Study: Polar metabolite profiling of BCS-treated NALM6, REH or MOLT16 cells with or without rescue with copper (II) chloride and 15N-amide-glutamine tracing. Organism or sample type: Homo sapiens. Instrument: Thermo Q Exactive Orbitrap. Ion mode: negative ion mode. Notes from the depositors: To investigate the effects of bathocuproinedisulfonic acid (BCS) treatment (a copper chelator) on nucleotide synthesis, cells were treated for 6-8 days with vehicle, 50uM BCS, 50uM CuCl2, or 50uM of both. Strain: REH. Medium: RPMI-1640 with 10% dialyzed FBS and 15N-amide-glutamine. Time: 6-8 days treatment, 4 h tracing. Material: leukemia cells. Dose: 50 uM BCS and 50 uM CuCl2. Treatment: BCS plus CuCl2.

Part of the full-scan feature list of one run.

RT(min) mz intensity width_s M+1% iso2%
9.16 787.118 3.8e5 6 - -
9.16 541.058 3.0e5 13 - -
9.16 441.089 2.8e5 11 - -
9.16 484.063 2.8e5 4 - -
9.16 454.158 2.7e5 4 - -
9.16 519.077 2.3e5 4 - -
9.16 405.069 2.0e5 9 - -
9.18 570.998 2.5e6 3 29 -
9.18 272.090 1.3e6 61 - -
9.18 126.005 1.2e6 10 - -
9.18 128.050 1.2e6 10 - -
9.18 839.137 1.1e6 9 - -
9.18 308.982 7.9e5 4 - -
9.18 365.036 6.6e5 17 - -
9.18 393.080 5.0e5 10 - -
9.18 72.993 4.8e5 7 - -
9.18 394.052 4.4e5 7 - -
9.18 264.073 4.0e5 4 - -
9.18 417.049 3.7e5 4 - -
9.18 233.031 3.4e5 4 - -
9.18 302.045 3.3e5 6 - -
9.18 369.004 3.2e5 10 - -
9.18 447.079 2.9e5 4 - -
9.18 438.090 2.9e5 4 - -
9.18 303.054 2.8e5 7 - -
9.18 350.976 2.8e5 4 - -
9.18 609.936 2.8e5 17 - -
9.18 471.100 2.6e5 4 - -
9.18 506.096 2.4e5 4 - -
9.20 456.087 1.1e6 12 12 -
9.21 86.001 2.7e6 10 - -
9.21 217.047 1.7e6 10 - -
9.21 322.022 1.3e6 12 7 -
9.21 379.052 1.1e6 10 23 -
9.21 271.004 8.8e5 10 - -
9.21 374.054 7.1e5 35 - -
9.21 302.036 5.8e5 7 - -
9.21 333.078 3.9e5 6 - -
9.23 175.085 2.1e6 12 - -
9.23 301.043 1.0e6 8 - -
